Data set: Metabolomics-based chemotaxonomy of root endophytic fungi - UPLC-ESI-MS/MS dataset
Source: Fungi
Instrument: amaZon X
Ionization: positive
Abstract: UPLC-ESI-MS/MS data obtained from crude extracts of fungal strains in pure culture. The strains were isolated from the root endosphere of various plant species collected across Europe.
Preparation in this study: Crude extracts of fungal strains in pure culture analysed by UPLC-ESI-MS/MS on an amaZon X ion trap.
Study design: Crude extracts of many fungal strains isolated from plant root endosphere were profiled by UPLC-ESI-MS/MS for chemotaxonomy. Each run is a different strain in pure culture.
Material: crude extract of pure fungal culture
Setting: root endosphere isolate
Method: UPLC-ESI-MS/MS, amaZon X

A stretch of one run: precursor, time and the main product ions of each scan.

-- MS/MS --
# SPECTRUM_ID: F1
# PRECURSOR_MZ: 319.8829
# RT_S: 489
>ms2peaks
	301.1195 = 100
	283.1227 = 84
	231.0450 = 38
	303.1110 = 26
	302.0977 = 20
	284.1251 = 20
	267.0597 = 18
	249.0739 = 11
	257.1407 = 11
	217.0645 = 7
	232.0462 = 7
	265.0997 = 6
	205.0591 = 6
	255.1257 = 5

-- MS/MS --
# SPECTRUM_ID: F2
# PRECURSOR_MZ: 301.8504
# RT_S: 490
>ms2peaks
	283.0778 = 100
	284.0754 = 19
	265.0833 = 14
	217.0588 = 11
	257.1301 = 6
	187.0286 = 5
	255.1120 = 5
	218.0114 = 3
	241.1101 = 3
	215.0440 = 3
	229.0941 = 3
	266.0829 = 3
	189.0477 = 2

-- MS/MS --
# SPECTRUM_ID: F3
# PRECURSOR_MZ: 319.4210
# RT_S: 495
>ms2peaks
	301.0941 = 100
	283.0919 = 73
	231.0225 = 31
	302.0916 = 24
	284.0828 = 23
	267.0170 = 23
	248.9946 = 13
	257.1137 = 10
	255.1190 = 7
	265.0464 = 7
	217.0647 = 5
	186.9563 = 4
	203.0073 = 4
	232.0654 = 4

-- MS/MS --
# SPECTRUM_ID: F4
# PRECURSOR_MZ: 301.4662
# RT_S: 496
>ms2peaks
	283.0673 = 100
	284.1083 = 21
	217.0308 = 16
	265.0425 = 13
	266.1280 = 5
	257.1310 = 5
	227.1291 = 4
	218.1212 = 4
	214.9560 = 4
	213.0068 = 3
	187.0800 = 3
	241.0552 = 3
	255.0233 = 2

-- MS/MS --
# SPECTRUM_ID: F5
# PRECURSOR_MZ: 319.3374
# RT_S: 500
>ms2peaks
	301.0890 = 100
	283.1071 = 78
	231.0203 = 27
	284.0889 = 18
	302.0960 = 18
	267.0564 = 16
	257.1141 = 9
	249.0379 = 9
	265.0944 = 8
	217.0927 = 7
	205.0465 = 5
	255.0832 = 5
	232.0328 = 4
	187.0885 = 3

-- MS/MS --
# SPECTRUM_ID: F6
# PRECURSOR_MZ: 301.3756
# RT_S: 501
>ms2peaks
	283.0761 = 100
	284.0868 = 17
	265.0974 = 15
	217.0805 = 12
	255.0900 = 5
	241.0342 = 4
	187.0621 = 4
	215.0396 = 3
	227.0438 = 3
	257.0816 = 3
	266.1245 = 2

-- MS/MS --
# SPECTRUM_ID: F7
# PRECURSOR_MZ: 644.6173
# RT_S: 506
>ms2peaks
	479.2534 = 100
	478.2500 = 69
	419.2406 = 49
	480.2529 = 32
	477.2897 = 30
	584.2386 = 24
	394.2606 = 17
	393.2608 = 14
	626.3104 = 11
	420.2875 = 9
	585.2709 = 8
	497.3397 = 8
	319.1615 = 7
	417.2348 = 7

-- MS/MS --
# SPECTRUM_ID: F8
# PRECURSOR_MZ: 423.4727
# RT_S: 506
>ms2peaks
	405.2029 = 100
	351.1109 = 75
	194.9471 = 65
	295.1223 = 65
	406.3472 = 53
	165.1245 = 50
	407.2691 = 48
	404.1844 = 48
	304.7726 = 43
	335.1384 = 32
	338.0218 = 31
	120.9593 = 30
	369.0962 = 28
	364.0542 = 24

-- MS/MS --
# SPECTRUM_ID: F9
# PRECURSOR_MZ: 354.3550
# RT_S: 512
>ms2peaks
	336.1295 = 100
	324.1487 = 82
	211.1155 = 72
	251.1017 = 33
	144.0454 = 30
	337.1112 = 24
	279.1314 = 22
	325.1629 = 19
	126.0476 = 18
	318.1552 = 18
	212.1049 = 16
	305.0917 = 16
	294.0552 = 15
	155.0899 = 12

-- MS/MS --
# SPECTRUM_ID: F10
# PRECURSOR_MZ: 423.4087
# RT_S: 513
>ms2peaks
	405.2139 = 100
	404.2230 = 71
	406.1575 = 51
	407.1691 = 36
	295.1251 = 26
	243.1236 = 25
	283.0222 = 25
	351.1479 = 24
	207.2391 = 24
	257.2276 = 23
	298.1393 = 22
	267.2665 = 22
	387.2628 = 21
	388.1076 = 19

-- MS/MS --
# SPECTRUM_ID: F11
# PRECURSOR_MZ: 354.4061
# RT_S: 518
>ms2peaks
	336.1246 = 100
	324.1468 = 73
	211.1262 = 56
	281.1240 = 18
	251.1507 = 16
	144.0844 = 15
	325.2216 = 15
	337.1213 = 14
	279.1660 = 13
	318.1442 = 13
	295.1380 = 12
	305.1260 = 11
	292.2140 = 11
	253.1097 = 10

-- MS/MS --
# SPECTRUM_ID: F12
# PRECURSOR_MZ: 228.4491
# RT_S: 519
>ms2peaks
	192.1765 = 100
	191.0430 = 69
	210.8343 = 42
	148.9901 = 27
	207.9606 = 16
	181.1433 = 7
	109.1354 = 2

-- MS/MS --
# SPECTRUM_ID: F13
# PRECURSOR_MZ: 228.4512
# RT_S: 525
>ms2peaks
	166.0844 = 100
	209.2239 = 78
	184.9423 = 54
	179.8974 = 36
	197.0827 = 34
	190.0219 = 33
	201.0858 = 26
	208.1425 = 24
	186.1156 = 23
	155.0797 = 20

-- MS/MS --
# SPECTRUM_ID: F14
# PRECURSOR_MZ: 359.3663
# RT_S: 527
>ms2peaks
	341.1206 = 100
	301.1477 = 59
	342.1942 = 55
	297.2137 = 44
	340.0959 = 35
	341.2713 = 21
	255.1758 = 14
	316.0149 = 12
	294.0531 = 11
	302.0670 = 11
	213.0645 = 10
	205.9991 = 10
	330.1026 = 9
	357.0529 = 9

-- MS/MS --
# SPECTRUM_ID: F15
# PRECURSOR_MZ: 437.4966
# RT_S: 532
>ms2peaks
	303.0751 = 100
	304.0507 = 13
	407.2276 = 13
	258.9794 = 7
	415.1156 = 6
	419.2385 = 6
	421.2156 = 4
	408.0500 = 4
	403.2099 = 4
	382.1796 = 4
	426.7250 = 4
	406.2436 = 4
	402.1559 = 4
	276.3033 = 4

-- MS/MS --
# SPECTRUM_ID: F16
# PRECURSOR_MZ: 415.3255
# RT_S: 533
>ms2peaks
	119.0877 = 100
	295.0229 = 22
	133.0247 = 17
	397.1859 = 16
	277.0140 = 16
	341.0930 = 8
	120.0851 = 8
	247.0110 = 7
	398.0432 = 5
	396.2308 = 5
	279.1073 = 4
	127.0223 = 4
	395.2303 = 4
	259.0172 = 3

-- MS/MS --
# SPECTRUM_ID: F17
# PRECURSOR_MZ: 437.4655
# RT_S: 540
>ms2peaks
	303.0831 = 100
	161.0483 = 29
	420.1655 = 23
	419.1392 = 23
	410.2701 = 18
	417.9514 = 13
	373.0034 = 13
	372.0135 = 12
	332.0341 = 11
	377.2720 = 10
	393.0677 = 10
	349.2394 = 9
	337.0790 = 9
	418.1791 = 9

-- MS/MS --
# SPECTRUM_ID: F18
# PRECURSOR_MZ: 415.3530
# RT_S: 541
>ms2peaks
	119.0881 = 100
	295.0170 = 35
	395.2282 = 32
	397.1740 = 29
	341.0735 = 22
	132.9994 = 14
	271.0929 = 14
	396.1195 = 13
	279.0976 = 12
	370.1530 = 9
	277.0637 = 9
	127.0075 = 8
	259.0625 = 8
	315.1356 = 7

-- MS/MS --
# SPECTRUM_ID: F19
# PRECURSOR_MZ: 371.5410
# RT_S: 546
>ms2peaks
	268.2540 = 100
	269.2469 = 18
	354.1782 = 13
	201.1066 = 8
	344.1202 = 5
	324.1093 = 3

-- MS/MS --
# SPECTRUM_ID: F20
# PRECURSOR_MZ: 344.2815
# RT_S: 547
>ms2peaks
	299.0644 = 100
	316.1169 = 21
	325.1636 = 10
	186.1112 = 9
	342.3075 = 7
	324.2302 = 6
	156.0465 = 6
	326.1530 = 5
	184.1912 = 5
	317.1071 = 5
	300.0841 = 4
	269.0842 = 4
	202.2141 = 4
	307.0231 = 3

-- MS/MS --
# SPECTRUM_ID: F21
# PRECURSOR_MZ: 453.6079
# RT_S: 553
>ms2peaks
	355.2044 = 100
	187.0919 = 72
	212.1003 = 35
	356.1841 = 22
	188.1364 = 20
	227.1054 = 14
	226.1215 = 13
	213.1276 = 12
	197.0900 = 10
	225.1140 = 8
	297.1977 = 7
	283.1747 = 6
	435.3197 = 5
	199.1000 = 5

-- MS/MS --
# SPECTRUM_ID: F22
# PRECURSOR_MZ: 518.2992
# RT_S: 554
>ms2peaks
	184.0324 = 100
	500.2806 = 67
	501.2761 = 21
	185.0538 = 4

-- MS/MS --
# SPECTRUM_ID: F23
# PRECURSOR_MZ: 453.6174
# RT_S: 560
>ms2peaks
	355.2083 = 100
	187.1255 = 69
	212.0834 = 50
	311.2073 = 25
	356.1791 = 23
	226.0945 = 22
	188.1048 = 20
	213.0681 = 16
	227.0964 = 16
	435.3441 = 13
	436.2069 = 13
	225.0590 = 11
	197.0505 = 9
	437.2929 = 8

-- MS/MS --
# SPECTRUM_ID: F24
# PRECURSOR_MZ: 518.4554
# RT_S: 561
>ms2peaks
	500.2214 = 100
	184.0426 = 72
	501.2592 = 25
	499.1274 = 21
	502.1673 = 17
	485.1545 = 13
	486.2035 = 10
	459.0775 = 9
	482.2023 = 8
	483.0177 = 7
	487.1936 = 7
	464.3343 = 6
	499.2862 = 6
	375.1685 = 6

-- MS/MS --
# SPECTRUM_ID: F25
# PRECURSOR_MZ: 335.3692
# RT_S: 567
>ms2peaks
	215.0584 = 100
	245.0257 = 97
	287.3347 = 87
	235.9803 = 87
	316.1431 = 81
	195.0227 = 76
	317.0681 = 71
	248.0593 = 68
	317.9491 = 68
	205.9908 = 68
	161.0528 = 66
	319.0564 = 63
	325.1792 = 55
	272.1175 = 54

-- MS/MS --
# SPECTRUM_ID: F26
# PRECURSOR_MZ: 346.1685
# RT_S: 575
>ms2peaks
	328.1305 = 100
	318.1809 = 20
	329.1237 = 18
	175.1315 = 14
	130.0339 = 11
	319.1627 = 6
	191.1364 = 5
	172.0059 = 5
	217.0911 = 5
	163.1266 = 4
	173.0522 = 4
	142.0632 = 3
	199.1150 = 3
	159.1373 = 3

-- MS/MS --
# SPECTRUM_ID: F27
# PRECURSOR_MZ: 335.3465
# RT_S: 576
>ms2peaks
	316.1385 = 100
	317.1166 = 82
	315.3074 = 38
	318.1476 = 25
	186.1158 = 25
	325.7015 = 22
	300.1636 = 22
	175.0415 = 19
	246.0218 = 19
	195.0417 = 18
	306.1553 = 17
	234.8029 = 17
	180.1154 = 17
	149.0458 = 16

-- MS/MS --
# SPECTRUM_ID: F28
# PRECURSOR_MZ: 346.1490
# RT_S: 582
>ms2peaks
	328.1171 = 100
	318.1402 = 36
	329.1210 = 17
	175.1223 = 14
	130.0629 = 9
	326.1635 = 9
	191.1590 = 8
	319.2241 = 7
	199.1378 = 6
	112.0162 = 6
	217.0636 = 5
	184.0425 = 5
	298.0897 = 5
	163.1420 = 5

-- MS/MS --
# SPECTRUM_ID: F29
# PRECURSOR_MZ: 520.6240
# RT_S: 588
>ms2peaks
	184.0289 = 100
	502.2891 = 87
	503.2838 = 23
	185.0117 = 6
	504.3584 = 4

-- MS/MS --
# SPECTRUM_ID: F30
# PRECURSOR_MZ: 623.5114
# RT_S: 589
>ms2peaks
	551.1450 = 100
	569.1682 = 66
	423.1541 = 56
	477.2397 = 43
	495.2121 = 41
	369.1204 = 30
	570.1199 = 29
	424.1382 = 22
	552.1361 = 17
	441.0926 = 13
	405.1233 = 13
	478.1113 = 8
	553.2157 = 7
	496.2303 = 7

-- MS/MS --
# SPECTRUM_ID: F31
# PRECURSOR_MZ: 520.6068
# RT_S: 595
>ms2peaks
	502.2925 = 100
	184.0623 = 33
	503.2660 = 27
	504.3141 = 5
	185.0493 = 2

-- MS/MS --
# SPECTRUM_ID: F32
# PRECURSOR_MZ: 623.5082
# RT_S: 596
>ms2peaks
	423.1523 = 100
	551.1350 = 83
	569.1680 = 71
	495.2144 = 60
	369.1389 = 41
	606.4461 = 35
	477.2300 = 34
	419.1765 = 31
	605.1401 = 28
	349.1125 = 26
	604.2719 = 23
	553.2100 = 21
	552.0766 = 18
	424.2064 = 17

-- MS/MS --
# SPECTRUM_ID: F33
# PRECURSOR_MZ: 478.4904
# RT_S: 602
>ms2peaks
	337.2585 = 100
	460.2318 = 37
	338.2573 = 16
	461.2538 = 16
	459.2567 = 11
	323.3166 = 7
	462.2713 = 6
	449.0569 = 5
	417.1597 = 5
	433.2855 = 4
	339.2548 = 3
	415.0841 = 3
	367.1755 = 3
	321.1091 = 2

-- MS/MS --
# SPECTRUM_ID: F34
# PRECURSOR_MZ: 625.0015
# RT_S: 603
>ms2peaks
	349.0966 = 100
	419.1815 = 48
	469.1171 = 43
	350.1754 = 14
	299.0570 = 9
	606.2388 = 7
	470.1380 = 5
	262.9831 = 5
	607.3237 = 5
	623.2595 = 5
	420.1503 = 5
	192.9318 = 5
	468.1088 = 4
	351.1349 = 4

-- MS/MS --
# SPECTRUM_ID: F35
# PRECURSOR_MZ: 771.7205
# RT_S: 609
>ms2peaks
	741.3890 = 100
	742.3530 = 44
	711.3622 = 18
	743.4072 = 14
	753.3356 = 13
	597.2359 = 11
	567.1969 = 11
	712.3518 = 10
	754.3458 = 8
	565.2350 = 5
	568.2532 = 4
	713.3667 = 4
	537.2053 = 4
	598.1797 = 3

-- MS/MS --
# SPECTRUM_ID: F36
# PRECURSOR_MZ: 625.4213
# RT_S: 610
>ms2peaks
	419.1852 = 100
	349.1112 = 54
	469.1415 = 38
	393.1288 = 37
	607.2253 = 28
	606.4305 = 24
	609.2375 = 20
	420.3156 = 14
	495.2207 = 13
	608.0055 = 12
	421.1173 = 12
	470.1473 = 11
	608.2679 = 11
	616.7391 = 11

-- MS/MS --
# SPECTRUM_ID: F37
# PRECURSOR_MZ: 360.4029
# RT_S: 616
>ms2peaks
	342.1584 = 100
	332.1935 = 31
	175.1189 = 26
	343.1525 = 20
	177.1693 = 9
	186.0560 = 7
	333.1962 = 6
	205.1931 = 5
	170.0700 = 5
	176.1724 = 4
	156.0730 = 3
	130.0301 = 3
	119.1381 = 3
	288.1569 = 2

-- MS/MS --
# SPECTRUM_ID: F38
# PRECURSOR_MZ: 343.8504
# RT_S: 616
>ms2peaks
	288.0866 = 100
	300.1110 = 65
	213.1669 = 40
	120.1165 = 37
	286.0858 = 26
	246.0508 = 23
	173.1490 = 21
	170.0954 = 21
	289.1135 = 19
	234.0873 = 19
	248.1012 = 15
	274.0957 = 15
	156.0703 = 15
	272.0970 = 15

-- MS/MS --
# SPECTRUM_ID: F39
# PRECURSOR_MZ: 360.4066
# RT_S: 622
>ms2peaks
	342.1400 = 100
	332.1720 = 34
	343.1470 = 30
	175.1251 = 21
	177.1699 = 13
	333.1154 = 8
	186.0537 = 6
	205.1649 = 6
	170.0334 = 5
	288.0563 = 5
	163.1738 = 4
	130.0111 = 3
	156.0262 = 3
	176.1440 = 3

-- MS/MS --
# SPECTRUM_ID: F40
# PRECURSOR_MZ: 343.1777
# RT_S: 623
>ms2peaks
	288.1027 = 100
	300.0621 = 41
	213.1126 = 40
	289.0929 = 36
	286.1183 = 33
	324.1561 = 27
	170.0429 = 26
	325.0841 = 23
	246.0556 = 20
	234.0406 = 18
	173.1210 = 17
	224.1042 = 16
	312.1691 = 16
	130.0206 = 15

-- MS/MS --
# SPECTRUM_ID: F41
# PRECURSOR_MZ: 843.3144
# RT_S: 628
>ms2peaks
	825.3226 = 100
	513.1123 = 40
	495.1638 = 33
	313.0705 = 29
	807.2850 = 20
	541.2697 = 19
	531.1849 = 16
	477.1190 = 16
	561.1439 = 15
	579.1272 = 15
	483.1288 = 10
	663.3971 = 9
	369.1691 = 9
	771.3407 = 9

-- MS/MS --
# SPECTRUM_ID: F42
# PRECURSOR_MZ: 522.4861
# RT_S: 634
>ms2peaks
	504.3014 = 100
	184.0436 = 82
	505.3001 = 32
	503.2287 = 15
	463.1544 = 10
	434.3839 = 5
	339.2145 = 4
	391.2813 = 4
	487.3597 = 4
	481.1526 = 4
	412.1578 = 4
	461.1011 = 4
	489.2687 = 4
	475.2422 = 4

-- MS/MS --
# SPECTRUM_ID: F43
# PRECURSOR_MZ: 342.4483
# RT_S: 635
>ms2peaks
	288.1241 = 100
	300.0907 = 83
	213.1511 = 57
	286.1121 = 40
	100.0698 = 32
	170.0674 = 29
	289.1375 = 27
	324.1647 = 26
	234.1303 = 21
	301.1083 = 19
	173.1534 = 19
	246.0301 = 18
	274.1251 = 17
	312.1243 = 17

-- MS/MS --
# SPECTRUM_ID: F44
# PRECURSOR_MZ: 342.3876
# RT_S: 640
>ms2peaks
	288.1021 = 100
	300.1002 = 57
	286.0850 = 35
	289.1279 = 32
	283.0646 = 29
	312.1620 = 21
	213.1548 = 21
	246.0577 = 20
	301.1328 = 18
	173.0815 = 17
	325.1460 = 15
	314.2054 = 14
	170.0802 = 14
	269.1279 = 13

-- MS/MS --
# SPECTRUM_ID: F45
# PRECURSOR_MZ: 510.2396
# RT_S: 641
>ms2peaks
	377.3009 = 100
	378.3203 = 31
	375.2510 = 11
	449.0327 = 6
	492.3473 = 5
	376.3102 = 4
	493.2173 = 3
	413.1102 = 3

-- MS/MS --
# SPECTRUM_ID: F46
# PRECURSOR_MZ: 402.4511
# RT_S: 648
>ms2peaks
	283.2606 = 100
	383.2059 = 22
	284.2174 = 11
	374.1288 = 7
	382.9339 = 6
	384.1227 = 5
	189.0710 = 4
	371.0069 = 4
	357.1352 = 4
	309.1039 = 3
	385.2461 = 3
	301.3644 = 3
	330.2401 = 2
	162.0634 = 2

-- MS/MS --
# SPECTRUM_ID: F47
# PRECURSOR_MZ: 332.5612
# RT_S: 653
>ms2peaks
	240.2330 = 100
	314.0622 = 21
	241.2327 = 12
	177.0894 = 3
	296.3134 = 3
	313.2395 = 3

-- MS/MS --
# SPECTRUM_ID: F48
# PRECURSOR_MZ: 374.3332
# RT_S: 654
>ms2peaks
	356.1829 = 100
	346.1858 = 38
	357.1549 = 29
	175.1517 = 11
	347.1857 = 9
	170.0193 = 8
	200.0305 = 7
	143.9694 = 6
	283.2744 = 6
	184.0684 = 6
	189.1127 = 5
	205.1555 = 4
	191.1377 = 4
	177.0431 = 4

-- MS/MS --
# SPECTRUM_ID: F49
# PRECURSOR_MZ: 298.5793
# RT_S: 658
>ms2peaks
	279.1708 = 100
	243.1156 = 34
	282.7080 = 10

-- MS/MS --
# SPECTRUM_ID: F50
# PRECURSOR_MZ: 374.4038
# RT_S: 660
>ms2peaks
	356.1679 = 100
	346.1894 = 38
	357.2019 = 27
	175.1299 = 14
	347.1934 = 10
	200.0521 = 8
	170.0621 = 7
	177.1795 = 6
	184.0795 = 6
	205.1845 = 3
	144.0694 = 3
	231.0827 = 3
	302.1048 = 3
	203.1510 = 2

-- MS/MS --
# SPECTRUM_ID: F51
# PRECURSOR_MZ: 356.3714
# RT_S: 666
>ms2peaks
	302.1178 = 100
	303.1066 = 66
	314.0818 = 58
	213.1074 = 38
	301.1728 = 32
	300.1550 = 31
	144.1333 = 29
	171.0238 = 27
	326.1415 = 24
	315.0558 = 24
	260.1309 = 19
	184.1042 = 18
	187.0864 = 17
	288.1089 = 17

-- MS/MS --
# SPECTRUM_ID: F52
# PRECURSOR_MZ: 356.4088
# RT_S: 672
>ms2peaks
	302.1461 = 100
	314.0990 = 60
	213.1669 = 46
	303.1580 = 43
	315.1190 = 32
	300.1027 = 25
	338.2137 = 23
	173.0663 = 19
	214.1205 = 18
	184.0518 = 18
	326.1844 = 17
	144.0213 = 17
	126.0480 = 17
	170.0700 = 16

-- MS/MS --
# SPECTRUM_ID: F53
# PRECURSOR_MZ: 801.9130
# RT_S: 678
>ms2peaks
	770.3287 = 100
	771.3024 = 83
	772.3181 = 32
	773.2674 = 23
	430.1260 = 19
	741.3175 = 19
	637.1442 = 15
	428.1223 = 13
	638.1088 = 11
	742.2912 = 10
	769.2815 = 9
	427.1025 = 8
	400.1230 = 7
	743.2933 = 7

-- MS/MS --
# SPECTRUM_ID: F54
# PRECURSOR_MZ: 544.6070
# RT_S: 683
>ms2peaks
	377.2708 = 100
	378.2612 = 33
	393.2776 = 26
	411.3155 = 20
	269.1639 = 11
	394.3325 = 9
	175.0803 = 7
	251.0765 = 5
	379.2768 = 5
	305.2165 = 5
	187.0213 = 5
	375.2434 = 5
	215.1079 = 4
	369.2672 = 4

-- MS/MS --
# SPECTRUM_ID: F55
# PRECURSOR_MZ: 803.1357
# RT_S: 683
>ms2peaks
	770.3322 = 100
	771.2797 = 95
	773.2754 = 51
	430.1195 = 38
	638.1692 = 34
	772.2751 = 33
	741.3284 = 25
	637.1789 = 24
	639.1998 = 16
	400.0823 = 14
	428.1542 = 14
	774.2631 = 13
	624.1760 = 13
	715.2638 = 12

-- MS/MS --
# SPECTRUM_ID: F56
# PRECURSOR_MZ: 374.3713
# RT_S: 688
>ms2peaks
	356.1865 = 100
	346.1888 = 33
	357.1577 = 25
	175.1600 = 19
	170.0733 = 10
	200.1048 = 9
	347.2005 = 7
	144.0721 = 6
	177.1658 = 5
	184.0473 = 4
	205.1954 = 3
	231.2023 = 2
	189.1283 = 2
	213.1940 = 2

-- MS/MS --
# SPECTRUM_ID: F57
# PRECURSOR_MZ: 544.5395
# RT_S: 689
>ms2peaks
	377.2457 = 100
	378.2981 = 36
	526.2214 = 33
	393.2786 = 22
	175.0614 = 19
	411.2921 = 14
	516.2115 = 12
	195.0337 = 10
	394.3120 = 9
	173.1063 = 9
	375.2871 = 8
	379.2948 = 8
	508.2720 = 7
	412.2488 = 7

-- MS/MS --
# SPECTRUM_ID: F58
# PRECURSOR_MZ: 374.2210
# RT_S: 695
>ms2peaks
	356.1931 = 100
	346.2000 = 38
	357.1626 = 28
	344.1857 = 26
	175.1821 = 19
	354.1592 = 12
	170.0566 = 9
	177.1668 = 9
	184.0795 = 8
	347.1949 = 7
	326.1831 = 6
	205.2064 = 6
	166.1174 = 5
	345.2027 = 5

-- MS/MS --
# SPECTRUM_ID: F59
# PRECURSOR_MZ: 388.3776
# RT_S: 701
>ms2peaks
	370.1828 = 100
	360.1628 = 65
	361.1840 = 17
	371.1780 = 17
	189.1529 = 14
	191.1160 = 12
	170.0229 = 7
	184.0783 = 5
	217.1830 = 5
	219.1469 = 4
	200.1598 = 4
	177.1169 = 4
	198.0961 = 4
	192.1268 = 4

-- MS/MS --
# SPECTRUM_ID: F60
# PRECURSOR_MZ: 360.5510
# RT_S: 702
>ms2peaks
	268.2839 = 100
	342.1835 = 23
	269.2354 = 12
	332.1437 = 8
	341.3896 = 7
	343.1978 = 5
	129.9377 = 3
	241.1157 = 2
	174.9584 = 2
	175.1483 = 2
	177.0971 = 2

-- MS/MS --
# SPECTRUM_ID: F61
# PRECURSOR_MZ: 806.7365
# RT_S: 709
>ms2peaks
	645.2671 = 100
	384.1592 = 81
	646.2136 = 29
	545.2009 = 28
	385.1422 = 20
	266.0919 = 10
	546.2096 = 9
	402.1542 = 5
	647.1614 = 5
	284.0795 = 4
	787.3751 = 2
	386.1560 = 2

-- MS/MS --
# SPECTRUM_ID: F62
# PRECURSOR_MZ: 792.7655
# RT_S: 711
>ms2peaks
	784.3574 = 100
	785.3817 = 39
	262.1177 = 9
	629.3499 = 8
	630.1835 = 8
	541.1945 = 6
	368.2460 = 5
	783.2352 = 4
	244.0455 = 4
	631.3171 = 4
	773.5964 = 3
	783.8311 = 3
	790.2686 = 3
	786.4641 = 3

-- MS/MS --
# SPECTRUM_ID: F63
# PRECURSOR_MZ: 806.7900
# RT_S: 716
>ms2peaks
	645.2661 = 100
	384.1297 = 79
	545.2229 = 35
	646.2184 = 25
	385.1543 = 14
	546.1855 = 10
	266.1016 = 9
	647.2960 = 5
	402.1642 = 5
	284.0595 = 4

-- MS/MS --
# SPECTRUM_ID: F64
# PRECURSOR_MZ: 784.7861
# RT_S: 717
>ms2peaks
	262.1068 = 100
	244.1279 = 62
	523.2172 = 30
	623.2408 = 14
	245.1962 = 10
	362.0543 = 10
	756.3562 = 9
	541.1840 = 9
	495.0260 = 8
	234.1054 = 7
	540.8859 = 7
	263.1213 = 6
	524.1744 = 6
	624.1844 = 5

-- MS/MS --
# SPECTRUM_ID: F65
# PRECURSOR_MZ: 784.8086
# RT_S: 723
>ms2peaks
	262.0950 = 100
	244.0995 = 55
	523.2382 = 23
	541.1333 = 17
	362.1259 = 15
	623.2605 = 13
	756.2963 = 12
	245.0955 = 11
	263.1274 = 9
	524.2582 = 7
	234.1346 = 7
	495.1939 = 7
	542.1543 = 5
	757.3612 = 4

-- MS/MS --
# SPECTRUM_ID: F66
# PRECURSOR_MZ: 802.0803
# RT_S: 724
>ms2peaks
	784.3687 = 100
	785.3078 = 56
	637.2057 = 3
	638.1440 = 3

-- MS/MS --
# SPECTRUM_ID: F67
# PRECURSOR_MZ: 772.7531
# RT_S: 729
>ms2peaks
	611.2612 = 100
	384.1617 = 95
	645.2612 = 41
	511.2015 = 36
	350.1711 = 35
	612.2570 = 29
	385.1569 = 22
	545.2338 = 19
	646.2142 = 15
	512.2688 = 12
	266.0635 = 12
	546.2213 = 6
	351.1205 = 6
	284.1031 = 4

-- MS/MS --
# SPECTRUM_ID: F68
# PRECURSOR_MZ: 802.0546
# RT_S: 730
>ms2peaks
	784.3813 = 100
	785.3203 = 42
	637.1970 = 5
	638.1404 = 5
	541.2314 = 3
	770.3557 = 3
	639.1964 = 2

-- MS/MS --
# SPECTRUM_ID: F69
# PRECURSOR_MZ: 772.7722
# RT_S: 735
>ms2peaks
	611.2698 = 100
	384.1510 = 78
	645.2871 = 45
	511.2455 = 42
	350.1509 = 31
	612.2603 = 23
	385.1420 = 21
	545.1963 = 18
	646.2213 = 15
	266.0927 = 11
	512.1693 = 9
	613.2719 = 7
	351.1706 = 7
	402.1694 = 6

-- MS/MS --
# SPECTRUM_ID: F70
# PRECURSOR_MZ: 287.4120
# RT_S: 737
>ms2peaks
	269.1813 = 100
	175.0945 = 54
	270.1933 = 26
	203.1148 = 26
	161.0965 = 24
	189.1404 = 20
	123.1370 = 19
	213.1559 = 16
	231.1623 = 11
	163.1496 = 10
	135.0691 = 10
	217.1715 = 9
	147.0899 = 8
	176.1321 = 7

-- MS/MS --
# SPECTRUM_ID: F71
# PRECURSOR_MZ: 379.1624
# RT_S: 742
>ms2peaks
	253.1138 = 100
	309.2043 = 98
	295.2266 = 92
	145.0856 = 65
	310.2215 = 36
	185.0779 = 34
	281.1700 = 34
	283.2571 = 31
	159.0807 = 31
	323.2509 = 30
	119.0701 = 29
	213.1481 = 29
	239.1092 = 28
	171.0637 = 27

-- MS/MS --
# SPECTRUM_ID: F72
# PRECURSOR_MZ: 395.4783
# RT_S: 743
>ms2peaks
	311.1791 = 100
	377.3000 = 86
	293.1822 = 37
	269.1837 = 35
	251.1413 = 28
	378.3105 = 24
	307.1927 = 18
	312.2438 = 17
	271.1210 = 14
	325.1920 = 12
	376.2739 = 12
	270.1523 = 12
	252.1287 = 11
	253.1775 = 10

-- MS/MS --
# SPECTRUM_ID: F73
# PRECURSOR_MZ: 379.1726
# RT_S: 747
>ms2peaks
	253.1544 = 100
	295.1649 = 75
	251.1413 = 73
	309.2537 = 71
	171.0691 = 57
	293.1897 = 52
	159.0970 = 41
	249.1687 = 38
	213.0970 = 28
	283.2035 = 27
	157.0496 = 26
	199.1178 = 24
	359.2115 = 22
	277.1143 = 21

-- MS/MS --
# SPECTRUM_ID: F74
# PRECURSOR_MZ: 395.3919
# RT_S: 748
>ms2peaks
	377.2581 = 100
	311.1634 = 80
	293.1754 = 40
	251.1625 = 29
	325.1857 = 27
	269.1865 = 25
	307.2008 = 20
	365.2578 = 13
	253.1557 = 13
	375.2892 = 13
	376.3082 = 12
	378.3177 = 9
	283.1973 = 9
	267.1820 = 9

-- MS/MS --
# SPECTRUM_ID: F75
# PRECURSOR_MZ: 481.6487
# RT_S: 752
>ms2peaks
	355.1720 = 100
	356.1859 = 21
	423.2182 = 13
	357.1472 = 2

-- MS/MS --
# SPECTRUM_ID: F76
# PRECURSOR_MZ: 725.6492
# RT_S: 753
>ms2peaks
	435.3082 = 100
	453.2753 = 74
	436.2927 = 32
	405.2738 = 22
	454.3065 = 18
	707.3630 = 18
	423.2951 = 16
	417.2635 = 14
	695.3972 = 11
	399.2621 = 9
	706.4837 = 6
	406.2494 = 6
	695.0990 = 5
	277.1472 = 5

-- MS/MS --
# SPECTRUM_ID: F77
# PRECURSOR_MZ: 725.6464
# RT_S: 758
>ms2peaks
	435.2860 = 100
	313.3140 = 91
	453.2731 = 65
	436.2624 = 26
	314.3323 = 24
	551.4981 = 22
	708.2987 = 20
	423.3129 = 14
	678.3590 = 14
	405.2953 = 14
	417.3226 = 12
	706.6884 = 11
	707.4384 = 9
	395.2458 = 9

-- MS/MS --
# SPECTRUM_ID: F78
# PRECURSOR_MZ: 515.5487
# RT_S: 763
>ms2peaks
	350.2076 = 100
	395.3063 = 81
	350.6884 = 47
	435.3317 = 40
	396.2653 = 19
	457.3141 = 19
	498.1960 = 16
	381.3630 = 13
	351.2094 = 13
	458.3823 = 13
	496.2346 = 11
	474.1218 = 10
	442.2534 = 10
	497.1328 = 7

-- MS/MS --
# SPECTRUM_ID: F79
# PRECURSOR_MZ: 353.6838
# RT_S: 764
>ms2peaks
	334.1340 = 100
	254.8742 = 23
	316.2103 = 18
	201.0532 = 17
	238.0476 = 15
	329.9865 = 15
	337.1402 = 14
	335.2335 = 13
	280.2886 = 13
	332.8032 = 10
	321.0217 = 10
	135.1468 = 10
	237.1159 = 10
	266.2095 = 10

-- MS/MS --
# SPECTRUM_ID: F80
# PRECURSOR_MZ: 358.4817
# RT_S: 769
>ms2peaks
	340.1790 = 100
	330.2186 = 60
	341.1762 = 22
	177.1602 = 15
	331.1734 = 12
	154.0533 = 11
	205.1739 = 10
	175.1076 = 9
	184.0736 = 8
	128.0951 = 5
	147.1259 = 5
	168.0739 = 5
	172.0424 = 5
	213.1228 = 4

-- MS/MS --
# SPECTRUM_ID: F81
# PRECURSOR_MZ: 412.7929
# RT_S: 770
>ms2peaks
	393.2695 = 100
	394.2697 = 30
	269.1602 = 18
	323.1675 = 12
	285.1415 = 11
	375.2727 = 11
	395.3230 = 9
	365.3256 = 9
	383.2727 = 8
	267.1431 = 7
	257.1470 = 6
	376.2530 = 6
	245.0043 = 6
	251.1834 = 5

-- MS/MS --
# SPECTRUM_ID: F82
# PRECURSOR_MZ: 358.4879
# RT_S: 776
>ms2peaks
	340.1812 = 100
	330.2390 = 62
	177.1253 = 16
	175.0806 = 15
	339.1786 = 12
	154.0425 = 11
	341.2134 = 11
	342.1255 = 11
	205.0630 = 10
	128.1081 = 7
	183.9809 = 7
	189.0693 = 6
	331.1332 = 6
	283.1076 = 5

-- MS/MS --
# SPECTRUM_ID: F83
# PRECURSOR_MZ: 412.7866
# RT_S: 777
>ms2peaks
	393.2504 = 100
	395.2650 = 72
	394.2174 = 33
	396.2585 = 33
	287.1922 = 20
	285.1413 = 20
	375.3438 = 19
	269.1235 = 17
	283.2243 = 13
	383.3246 = 13
	267.1401 = 12
	365.2494 = 11
	241.0962 = 11
	309.1514 = 9

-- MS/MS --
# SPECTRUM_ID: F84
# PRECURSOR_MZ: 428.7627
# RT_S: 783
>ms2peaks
	409.2801 = 100
	410.2588 = 34
	411.2914 = 11
	381.2687 = 4
	285.1742 = 3
	391.3130 = 3
	393.2942 = 3

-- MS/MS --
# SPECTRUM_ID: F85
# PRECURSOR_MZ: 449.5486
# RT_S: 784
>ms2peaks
	433.3347 = 100
	412.3563 = 89
	430.1694 = 81
	416.0495 = 73
	413.2546 = 72
	431.3607 = 71
	403.2625 = 69
	251.1470 = 65
	384.2373 = 64
	294.2108 = 63
	343.2717 = 62
	435.2235 = 60
	405.0890 = 57
	447.4606 = 52

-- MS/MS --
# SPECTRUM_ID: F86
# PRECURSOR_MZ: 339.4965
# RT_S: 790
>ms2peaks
	321.2704 = 100
	303.3049 = 39
	322.2731 = 13
	255.2045 = 11
	241.1718 = 9
	269.2092 = 9
	227.1447 = 9
	185.1833 = 9
	304.2991 = 7
	199.1429 = 7
	283.1965 = 7
	213.1232 = 6
	149.1320 = 5
	157.1113 = 5

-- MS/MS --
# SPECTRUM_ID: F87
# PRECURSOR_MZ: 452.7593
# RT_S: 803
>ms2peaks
	312.3542 = 100
	310.3592 = 13
	410.0947 = 11
	384.0783 = 10
	172.2087 = 7
	412.1098 = 7
	314.3446 = 6
	411.1537 = 6
	433.2533 = 6
	286.2341 = 4
	433.8052 = 3
	435.3257 = 3
	431.9128 = 3
	432.8169 = 3

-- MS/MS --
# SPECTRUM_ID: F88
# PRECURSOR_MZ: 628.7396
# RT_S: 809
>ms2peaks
	609.3320 = 100
	610.2960 = 90
	612.3688 = 63
	335.1969 = 62
	567.4159 = 61
	611.4375 = 51
	396.1734 = 48
	265.1414 = 34
	457.4149 = 33
	415.2364 = 33
	604.7996 = 30
	489.1991 = 30
	584.2342 = 30
	619.4135 = 29

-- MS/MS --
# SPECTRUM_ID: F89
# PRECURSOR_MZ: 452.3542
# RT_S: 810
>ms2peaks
	312.3624 = 100
	310.3397 = 13
	411.0951 = 13
	313.2016 = 9
	435.1434 = 9
	433.2754 = 8
	172.1784 = 7
	405.2695 = 6
	184.1041 = 6
	340.2688 = 5
	406.3415 = 4
	407.3281 = 4
	239.0998 = 4
	412.2394 = 4

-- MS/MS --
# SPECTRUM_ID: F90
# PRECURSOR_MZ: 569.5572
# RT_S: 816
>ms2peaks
	552.4061 = 100
	551.2801 = 61
	335.2129 = 50
	287.1309 = 37
	388.2505 = 32
	257.1124 = 30
	319.1825 = 29
	550.3329 = 29
	534.4437 = 27
	553.4778 = 23
	273.1489 = 23
	280.1688 = 21
	371.2216 = 20
	383.1675 = 18

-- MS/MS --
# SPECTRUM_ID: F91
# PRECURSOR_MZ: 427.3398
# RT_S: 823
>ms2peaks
	409.2604 = 100
	410.2912 = 29
	391.2880 = 26
	285.1556 = 18
	267.1329 = 12
	407.3078 = 11
	392.2058 = 9
	383.2922 = 8
	378.2568 = 8
	303.1727 = 7
	283.1701 = 7
	408.2532 = 7
	301.1995 = 6
	381.2436 = 6
